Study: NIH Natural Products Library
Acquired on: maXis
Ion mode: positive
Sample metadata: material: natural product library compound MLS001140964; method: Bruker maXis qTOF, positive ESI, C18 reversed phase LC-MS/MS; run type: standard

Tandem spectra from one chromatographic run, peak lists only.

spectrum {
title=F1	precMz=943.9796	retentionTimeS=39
mz  Relative intensity [%]
751.5884  37
744.6640  29
627.6805  80
578.7690  97
575.7469  63
544.7010  37
107.9727  100
}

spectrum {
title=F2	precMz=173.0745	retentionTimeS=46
mz  Relative intensity [%]
156.9627  40
138.9636  53
128.0538  39
106.9946  12
97.9959  100
}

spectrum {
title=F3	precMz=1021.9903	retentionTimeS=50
mz  Relative intensity [%]
994.9700  22
949.2825  25
947.6214  20
945.0010  22
943.9854  100
908.6359  36
846.6010  50
721.7611  42
544.4786  36
530.8095  42
457.5601  39
287.1548  33
204.0618  41
}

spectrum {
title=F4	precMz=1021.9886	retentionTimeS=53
mz  Relative intensity [%]
963.9506  54
963.9073  32
945.0134  45
944.1437  29
943.9872  100
841.1481  19
837.6134  38
830.6237  26
818.3654  36
797.3673  26
796.9571  28
758.6655  31
748.6558  24
745.8213  44
627.6157  48
620.7736  29
617.5941  26
551.1301  29
540.7556  50
476.0667  26
474.8602  35
107.9727  34
}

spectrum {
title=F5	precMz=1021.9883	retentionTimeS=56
mz  Relative intensity [%]
984.0453  45
947.2172  11
947.0825  23
946.0476  31
945.0131  34
944.0631  55
943.9968  100
929.5428  22
902.6765  5
865.9656  36
750.5856  27
692.8356  29
680.0861  21
585.1217  37
546.2216  29
474.2320  5
449.4647  45
447.9259  5
440.8647  25
411.4147  21
}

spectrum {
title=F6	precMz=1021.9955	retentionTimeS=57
mz  Relative intensity [%]
949.4731  31
945.1728  16
945.0688  13
944.9913  32
943.9856  100
928.4210  9
916.9766  9
916.0818  9
797.0875  19
719.6243  41
686.5898  23
671.7092  26
568.1179  32
554.6923  14
545.7800  19
107.9708  45
}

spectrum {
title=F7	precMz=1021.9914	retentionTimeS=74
mz  Relative intensity [%]
1001.9249  24
945.0065  20
944.3337  20
944.0242  45
943.9852  100
890.7086  15
882.6545  8
764.5759  16
666.6783  28
644.7590  33
643.1882  20
639.2320  21
637.7534  28
434.8381  4
353.2751  28
243.8789  21
130.9962  34
}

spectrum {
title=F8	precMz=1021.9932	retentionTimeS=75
mz  Relative intensity [%]
946.0058  37
944.9910  33
944.9259  25
944.0004  100
943.9351  35
804.2548  32
796.9564  43
789.9542  30
776.6304  54
754.7559  32
733.5765  5
725.7435  30
701.7688  34
611.6775  27
540.9307  32
519.5066  37
498.4888  31
370.2401  23
329.2510  42
101.0035  33
}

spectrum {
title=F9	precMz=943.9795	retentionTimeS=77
mz  Relative intensity [%]
943.9745  100
832.0636  22
800.8607  11
760.6783  47
702.0695  34
692.1379  44
686.6978  16
625.8067  24
619.3212  21
552.7990  29
520.7413  29
424.0770  27
}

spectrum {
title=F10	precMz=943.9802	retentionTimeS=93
mz  Relative intensity [%]
806.5598  29
720.6378  61
700.8363  37
680.6978  100
639.7349  75
599.7310  75
382.8653  61
}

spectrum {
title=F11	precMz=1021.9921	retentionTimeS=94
mz  Relative intensity [%]
1008.9672  21
949.7352  16
945.9791  24
945.0004  62
944.2536  21
943.9994  100
850.1246  5
669.6772  27
656.8936  24
561.6600  51
534.1432  5
531.8274  23
493.0782  8
455.5098  27
191.8537  40
107.9727  36
}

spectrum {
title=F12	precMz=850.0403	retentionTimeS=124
mz  Relative intensity [%]
830.8245  10
810.0966  40
809.0150  55
807.9885  100
799.6339  34
749.1896  17
731.1157  25
715.0390  32
703.8219  33
675.9867  32
649.9645  27
635.9543  35
551.9995  40
543.9627  39
489.9850  42
456.9468  33
451.2043  51
449.9454  38
333.0070  35
319.9392  30
}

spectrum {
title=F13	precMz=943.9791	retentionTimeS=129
mz  Relative intensity [%]
926.3046  64
830.6756  45
796.0361  82
741.6909  61
703.6901  41
664.7166  89
656.1697  89
492.0889  36
483.1628  43
400.9174  100
}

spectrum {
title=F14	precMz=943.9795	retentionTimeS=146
mz  Relative intensity [%]
943.9935  100
902.7709  39
802.6644  15
750.3120  25
746.3212  30
721.6961  26
669.8626  38
668.7453  20
622.7784  22
619.4849  16
584.7407  28
395.4841  38
366.1045  36
338.8398  26
223.0970  34
}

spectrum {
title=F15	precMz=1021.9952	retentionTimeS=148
mz  Relative intensity [%]
949.4041  33
946.0096  24
945.0101  50
944.0069  100
943.9521  41
900.0641  5
808.8223  18
790.8724  31
732.6609  38
719.1426  36
695.7453  23
695.2205  36
632.7117  13
627.8151  36
621.9443  14
}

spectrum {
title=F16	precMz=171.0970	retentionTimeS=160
mz  Relative intensity [%]
136.9905  44
134.9713  11
134.9436  71
116.9333  100
}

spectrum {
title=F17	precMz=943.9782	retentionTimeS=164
mz  Relative intensity [%]
943.9838  100
892.2123  43
768.7368  30
730.6858  61
589.8055  33
532.7324  22
445.8221  43
338.8877  38
329.9489  35
302.1067  43
192.9609  29
}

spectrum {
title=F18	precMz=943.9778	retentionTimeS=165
mz  Relative intensity [%]
943.9786  100
885.5481  38
837.5674  33
827.6323  36
784.6720  30
729.6527  41
631.8661  17
570.4487  19
522.7466  41
506.7126  37
464.8687  34
442.4955  48
}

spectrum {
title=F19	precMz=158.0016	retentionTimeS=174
mz  Relative intensity [%]
116.9304  50
106.9638  100
106.4354  44
}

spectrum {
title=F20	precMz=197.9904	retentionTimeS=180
mz  Relative intensity [%]
174.9716  46
169.0772  34
158.9715  26
156.9653  40
140.9557  34
138.9473  100
136.9976  19
134.9400  53
120.9372  39
120.0840  5
116.9799  48
100.9337  51
}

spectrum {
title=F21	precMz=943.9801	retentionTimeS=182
mz  Relative intensity [%]
943.9890  100
770.0652  28
743.0829  37
740.6814  13
673.6219  19
594.8416  18
402.7598  4
402.4523  32
}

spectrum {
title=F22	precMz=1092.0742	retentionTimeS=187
mz  Relative intensity [%]
1066.8879  18
1058.6543  5
1050.9623  23
943.9653  26
803.8435  20
718.3745  16
718.3372  37
715.9067  22
589.7568  19
523.8666  10
493.2860  32
450.7648  38
171.2032  12
171.1002  100
171.0678  39
147.9980  25
137.0767  45
133.9834  38
}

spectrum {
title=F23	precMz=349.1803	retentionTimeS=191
mz  Relative intensity [%]
349.1812  100
336.8826  19
293.1313  26
248.9211  24
176.0628  3
174.2137  7
147.0914  28
136.9718  24
120.1220  16
120.1067  26
120.0631  24
120.0435  15
}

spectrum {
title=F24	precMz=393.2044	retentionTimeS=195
mz  Relative intensity [%]
376.8493  70
364.8569  79
345.9405  74
326.0597  58
278.8715  74
270.0973  55
267.1647  77
253.0076  60
239.9630  68
233.0883  72
229.0042  57
225.1771  62
224.9442  74
223.9573  77
210.0648  83
197.0521  89
185.7826  94
156.9030  89
150.0488  75
149.0220  89
130.9962  100
117.0146  94
}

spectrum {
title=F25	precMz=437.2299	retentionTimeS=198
mz  Relative intensity [%]
437.2363  100
435.2214  11
434.5184  5
370.3093  11
360.4371  2
349.2314  10
344.8378  2
309.8665  14
302.8714  12
284.8455  11
276.1160  9
259.2087  4
221.0209  16
207.0004  13
161.9969  15
}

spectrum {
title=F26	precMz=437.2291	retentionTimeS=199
mz  Relative intensity [%]
437.2303  100
419.1935  6
377.1852  24
339.2026  22
319.1173  20
312.7989  18
303.1764  13
288.8264  32
282.9006  24
262.9843  27
261.9492  20
248.9714  16
209.0300  31
180.9341  18
154.9444  26
}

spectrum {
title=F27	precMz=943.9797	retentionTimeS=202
mz  Relative intensity [%]
930.9611  55
836.4262  51
827.0358  49
819.3212  64
740.8715  60
698.7770  57
676.9428  60
665.8860  55
618.9493  66
596.8630  45
582.0288  66
557.0605  85
501.7779  87
460.9926  68
450.8825  55
446.9271  100
281.1322  96
266.1143  60
261.0703  66
246.9621  89
232.9784  68
179.9688  57
}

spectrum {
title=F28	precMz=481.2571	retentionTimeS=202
mz  Relative intensity [%]
475.5407  40
445.8758  51
428.7867  68
392.8599  49
390.7050  100
343.0067  74
339.8807  39
320.9970  86
309.7261  47
277.2943  51
259.9363  46
240.2184  39
235.0945  68
211.9896  81
156.9450  82
151.0326  65
}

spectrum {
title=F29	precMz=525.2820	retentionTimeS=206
mz  Relative intensity [%]
525.2894  100
523.6705  8
523.3016  10
522.0549  4
497.5385  12
460.2412  7
395.9433  8
384.3660  5
361.2916  10
350.3965  8
301.0108  9
294.9230  12
280.2155  10
274.9828  15
273.0883  8
260.8969  10
257.1619  10
231.0626  8
220.9410  12
216.9096  9
194.9787  8
134.9990  9
}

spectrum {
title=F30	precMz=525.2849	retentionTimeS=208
mz  Relative intensity [%]
525.2881  100
503.8804  27
500.8425  21
500.2770  23
479.5556  30
465.7529  31
452.2194  24
433.9377  19
428.8572  24
407.8250  27
407.2022  22
388.8546  21
388.0152  20
383.8160  18
364.8336  36
256.8683  21
251.9447  31
247.0593  34
219.0488  31
167.9789  37
164.8210  24
142.9855  24
}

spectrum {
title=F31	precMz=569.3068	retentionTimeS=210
mz  Relative intensity [%]
567.3054  38
561.2255  40
444.8006  75
418.7857  40
399.8973  58
394.9773  55
393.8942  69
389.8597  75
361.7908  49
358.0452  69
341.9202  49
306.8919  100
304.9529  71
294.9091  75
283.9189  36
276.9295  69
257.3022  47
257.0628  58
255.9885  36
238.8815  69
235.0427  65
204.9864  89
}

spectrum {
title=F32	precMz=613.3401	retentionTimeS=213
mz  Relative intensity [%]
613.3420  100
611.1409  13
587.3661  4
568.6099  7
530.8177  32
508.8558  10
466.1822  10
463.8689  14
446.8431  16
440.8136  16
438.2016  15
432.7649  14
402.8960  17
350.7727  19
348.2870  14
345.0630  25
341.1001  18
329.0127  20
324.8131  16
297.9211  14
278.2000  6
266.8487  15
}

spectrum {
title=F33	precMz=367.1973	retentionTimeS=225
mz  Relative intensity [%]
338.1845  47
325.8870  40
290.1541  47
289.1785  47
226.0859  46
221.1217  53
191.0634  40
190.0880  48
171.1056  46
170.0945  100
160.0951  44
158.0959  41
155.0709  51
145.0876  60
144.0777  56
143.9917  47
138.0922  62
132.0827  50
129.9277  46
120.0784  44
118.0630  40
106.0661  66
}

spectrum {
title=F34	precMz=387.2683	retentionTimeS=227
mz  Relative intensity [%]
385.2527  50
358.3208  19
327.8121  41
307.2133  43
275.0886  17
265.0089  47
256.8846  39
224.1628  10
221.1069  49
205.2062  36
205.1284  100
197.0800  61
186.9863  30
181.1110  50
178.1235  26
157.9043  34
156.8930  34
}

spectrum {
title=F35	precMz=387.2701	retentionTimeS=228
mz  Relative intensity [%]
370.1336  28
335.2119  27
327.1711  26
326.0058  10
288.8606  47
273.0788  40
272.0733  37
245.0148  36
211.0580  26
209.1079  37
205.1318  71
195.1596  5
179.1233  33
178.1204  100
149.0193  13
142.1017  34
}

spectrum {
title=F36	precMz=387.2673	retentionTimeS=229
mz  Relative intensity [%]
385.2721  9
317.9808  14
303.9255  20
300.2104  6
247.0939  16
236.0052  15
221.9274  7
206.1396  19
205.1324  100
199.0631  13
192.1048  22
178.1208  34
168.9865  16
153.1043  15
}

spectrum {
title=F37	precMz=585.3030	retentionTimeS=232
mz  Relative intensity [%]
583.2885  16
582.3803  17
517.0695  13
503.1572  14
472.7679  18
417.3823  22
365.1533  21
343.9663  21
342.8562  22
307.0633  13
305.1541  70
304.1533  100
297.8047  15
292.8998  19
286.8748  14
285.0271  12
263.0522  27
226.8886  23
187.0516  25
178.0427  21
177.1208  24
114.0302  20
}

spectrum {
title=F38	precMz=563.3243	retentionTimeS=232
mz  Relative intensity [%]
560.8098  41
360.1087  45
309.0824  55
283.0983  36
282.1726  39
264.1584  55
247.1405  55
246.1465  100
229.1257  45
219.1420  45
206.1253  35
199.1305  36
187.1087  61
173.1356  43
172.1969  37
145.0660  45
125.0971  40
123.0850  47
123.0452  55
111.0846  38
107.1471  49
96.0434  43
}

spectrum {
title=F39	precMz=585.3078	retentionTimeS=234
mz  Relative intensity [%]
583.3610  16
582.8508  18
582.8071  25
582.3101  47
485.5679  14
462.1140  19
388.2471  11
305.1620  49
304.1544  100
304.0437  16
303.1906  19
301.1804  21
274.0796  16
266.8492  15
260.0717  15
241.9620  18
238.0829  22
231.9290  17
227.0867  26
211.0320  17
194.0130  19
178.0519  23
}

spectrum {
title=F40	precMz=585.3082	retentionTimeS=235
mz  Relative intensity [%]
583.3175  24
583.0724  23
582.3260  42
574.7354  19
479.3513  15
458.9702  18
442.9188  18
438.0482  16
381.9238  16
368.0878  21
340.0025  16
315.0243  17
306.1608  15
305.1552  69
304.1524  100
300.8868  16
269.7408  16
249.9712  15
206.8918  21
182.0363  18
178.0625  23
123.0607  20
}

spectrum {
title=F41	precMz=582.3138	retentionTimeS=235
mz  Relative intensity [%]
579.2675  22
519.1038  23
504.2295  32
435.2285  24
395.9873  27
376.1773  21
333.9122  42
319.0572  27
309.1385  42
305.1378  27
304.1493  100
284.0167  19
260.9840  20
238.0829  29
220.9827  21
203.0083  30
188.0411  26
181.1298  29
178.0487  22
156.9478  35
151.0500  22
125.0892  24
}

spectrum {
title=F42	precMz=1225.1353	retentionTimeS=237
mz  Relative intensity [%]
929.7852  32
866.4690  31
852.9363  32
808.8174  35
778.8128  39
772.7815  41
763.2725  31
734.1114  30
732.9147  43
714.9703  35
630.7764  30
625.8275  33
566.8942  33
502.9074  32
450.2497  36
389.1377  30
305.1760  35
305.1378  37
304.1558  100
272.9340  42
260.8554  52
178.0571  47
}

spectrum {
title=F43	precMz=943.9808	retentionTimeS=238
mz  Relative intensity [%]
644.6581  29
597.5353  28
588.9792  30
494.7372  28
475.1945  29
442.9480  25
435.1247  28
420.9397  35
411.8789  34
384.1378  26
383.1199  35
356.1314  34
347.0222  30
338.1212  43
330.8207  29
326.1437  25
307.1541  26
305.1612  100
304.1477  33
231.8471  25
230.0353  28
212.0334  25
}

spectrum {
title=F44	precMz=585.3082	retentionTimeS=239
mz  Relative intensity [%]
398.1129  5
326.1364  4
324.1431  4
306.1551  10
305.1566  12
304.1530  100
303.7485  4
301.1420  4
286.1841  4
280.9925  5
252.1155  4
247.0876  7
239.0911  4
238.0934  7
236.2835  4
217.0621  5
215.0173  4
212.0276  4
193.0609  4
191.9586  4
178.0493  10
169.0279  5
}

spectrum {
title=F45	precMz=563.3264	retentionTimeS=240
mz  Relative intensity [%]
377.0887  21
305.1582  23
304.1451  27
285.0977  20
283.1707  30
282.1688  50
277.1987  23
264.1583  42
247.1355  100
246.1541  37
229.1207  58
219.1392  31
218.1572  23
205.1225  23
203.1528  20
201.1201  26
187.1121  56
183.1161  25
177.1313  25
169.1008  38
165.0818  21
159.1173  36
}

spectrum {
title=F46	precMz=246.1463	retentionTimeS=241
mz  Relative intensity [%]
173.1095  73
170.9975  100
138.9800  59
}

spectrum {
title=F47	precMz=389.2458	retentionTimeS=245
mz  Relative intensity [%]
387.2295  91
357.0221  19
338.0381  83
335.2009  58
320.8870  74
316.9914  68
299.9415  60
290.9038  74
238.8943  38
215.9289  17
206.1367  38
149.0205  72
125.0959  100
}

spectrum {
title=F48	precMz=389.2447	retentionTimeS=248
mz  Relative intensity [%]
318.9536  92
292.0648  58
279.8357  62
276.0762  75
242.0142  83
231.0171  49
228.9135  91
224.1535  77
216.1217  30
216.0251  100
214.9616  17
213.0110  62
205.1404  23
189.9506  34
185.0262  87
168.0639  19
167.0009  87
164.9794  53
148.9996  79
147.9858  85
129.0488  49
106.9781  55
}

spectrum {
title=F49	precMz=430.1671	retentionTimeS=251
mz  Relative intensity [%]
371.9391  40
366.1962  60
345.0414  94
341.1549  49
328.2266  17
317.2359  53
310.7257  9
294.9164  92
280.9659  45
278.8647  68
271.0433  75
257.1366  75
253.9042  85
251.0611  40
243.0621  74
237.1563  92
202.9288  74
199.0716  26
135.0083  100
133.0865  70
104.0608  64
}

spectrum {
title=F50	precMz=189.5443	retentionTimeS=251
mz  Relative intensity [%]
174.0825  54
172.0690  37
156.0912  60
143.0594  44
128.0512  100
106.9803  44
103.9634  32
}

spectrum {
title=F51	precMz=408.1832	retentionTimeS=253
mz  Relative intensity [%]
342.1889  27
341.2517  24
298.8772  26
283.0931  53
282.1312  32
282.1078  46
272.0041  25
268.1282  29
266.8457  30
263.0457  28
255.1046  27
243.0930  25
242.0895  59
241.0829  100
212.0884  31
200.0893  32
198.9423  25
141.9166  29
133.0910  22
132.0778  31
130.0752  27
101.9519  28
}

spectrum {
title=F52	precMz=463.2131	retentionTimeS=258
mz  Relative intensity [%]
463.2180  100
461.2195  16
445.2040  18
444.1002  28
438.1185  11
417.1177  21
374.1452  14
321.9643  19
250.0118  17
243.0712  28
232.8662  19
231.9074  14
226.1904  26
185.0452  27
159.9137  3
159.0215  19
128.0672  22
}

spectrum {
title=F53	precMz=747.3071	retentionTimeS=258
mz  Relative intensity [%]
656.9189  15
526.7903  15
512.6074  18
504.9710  17
476.0056  17
434.1325  14
430.0987  15
418.1223  14
374.1589  100
356.1498  14
219.0222  16
217.0851  27
203.0676  18
171.0830  16
162.0425  14
156.0712  18
154.0785  15
142.0470  15
130.0842  40
128.0729  22
126.0894  17
107.9685  17
}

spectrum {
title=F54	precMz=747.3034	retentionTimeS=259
mz  Relative intensity [%]
613.3529  7
565.5300  9
433.8219  7
430.1068  7
418.1186  11
376.1661  8
375.1606  26
374.1595  100
347.1703  8
335.6637  10
328.1591  9
306.3557  9
292.9066  8
284.1675  8
254.1104  8
245.0925  10
217.0853  9
171.0905  9
161.0990  9
135.8491  7
133.0612  9
128.0715  17
}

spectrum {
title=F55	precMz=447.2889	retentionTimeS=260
mz  Relative intensity [%]
445.1203  54
443.2537  50
412.7153  87
411.0793  71
397.8825  60
395.7654  65
386.1711  79
385.0221  92
366.9544  23
341.0380  77
282.0979  62
270.0905  65
251.7676  81
228.0533  100
194.9121  71
149.9853  38
109.0217  83
}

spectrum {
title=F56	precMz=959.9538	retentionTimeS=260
mz  Relative intensity [%]
930.9200  29
846.1720  25
827.9302  32
814.2772  30
808.2455  37
807.2896  35
807.2217  36
771.9404  23
659.0943  32
591.0773  24
587.1884  24
546.0630  24
536.1094  37
507.2057  28
476.0842  31
455.9987  26
419.1122  24
418.1287  100
407.4194  26
397.1643  32
279.1140  30
246.0781  39
}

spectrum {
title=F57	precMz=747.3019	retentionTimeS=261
mz  Relative intensity [%]
743.3342  12
694.5388  14
628.0548  12
518.0611  13
488.8052  13
463.2224  12
418.1302  12
375.1611  14
374.1605  100
373.1184  12
359.0972  12
328.1472  14
237.9876  15
234.0828  14
224.1150  13
217.0857  52
172.0872  14
170.0853  15
142.0874  13
130.0836  12
128.0716  27
126.0888  16
}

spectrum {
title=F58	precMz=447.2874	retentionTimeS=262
mz  Relative intensity [%]
447.2937  100
430.1157  20
428.8453  15
422.1779  25
395.3499  21
371.0684  18
345.0267  16
272.2308  20
271.0991  22
265.1709  15
256.8810  19
255.0028  15
237.9662  21
227.1706  21
217.8635  16
200.0500  17
195.0428  15
191.9283  18
180.0492  20
166.1012  17
157.0201  22
128.0921  23
}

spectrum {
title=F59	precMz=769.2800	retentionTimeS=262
mz  Relative intensity [%]
766.4044  11
736.1512  12
568.1791  10
565.1658  8
482.0743  11
463.2269  8
449.0005  9
447.0332  8
430.1116  8
427.8567  10
414.1480  8
399.7070  8
398.1527  10
397.1437  35
396.1923  9
396.1402  100
395.8883  11
385.0926  8
378.1718  10
372.3423  10
354.3347  8
226.9576  8
}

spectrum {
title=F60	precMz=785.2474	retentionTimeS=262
mz  Relative intensity [%]
785.2513  86
760.1140  33
601.6682  47
599.1810  35
598.6744  37
571.1052  42
466.8579  32
448.1448  32
431.1254  78
430.1220  100
421.1072  44
419.1304  36
414.1156  42
412.1472  31
412.1159  60
396.1441  33
374.1606  31
340.1309  44
335.8207  40
332.0491  39
276.0336  39
166.0140  36
}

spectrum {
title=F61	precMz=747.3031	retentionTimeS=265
mz  Relative intensity [%]
737.1332  10
676.0527  10
659.1344  10
602.0481  12
418.1447  14
412.1206  10
396.1411  21
385.1154  11
375.1614  10
374.1590  100
329.1535  15
328.1689  11
285.1007  10
218.0793  10
217.0952  14
204.1296  10
172.0922  16
171.0860  18
142.0880  18
128.0727  12
126.0927  11
107.9664  10
}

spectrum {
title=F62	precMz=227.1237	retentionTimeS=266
mz  Relative intensity [%]
225.0454  46
220.0484  38
219.9657  32
212.1230  35
201.0475  47
198.0616  44
189.9451  65
166.8534  47
161.0584  100
159.0315  43
156.9725  51
153.0179  52
146.9996  60
143.0830  40
134.9365  33
126.9726  50
120.9545  38
117.9310  35
116.9345  53
110.9733  62
104.9967  35
101.9545  61
}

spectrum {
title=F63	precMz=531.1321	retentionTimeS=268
mz  Relative intensity [%]
446.1749  39
395.0688  46
349.1014  49
323.1067  49
322.1094  72
300.0311  56
297.0869  41
296.0938  94
268.0631  39
267.0915  39
265.0800  48
253.9517  44
251.0744  40
239.0742  76
210.0643  41
197.0408  45
190.0480  80
166.0678  52
162.0564  100
160.0473  40
140.0695  41
111.1056  48
}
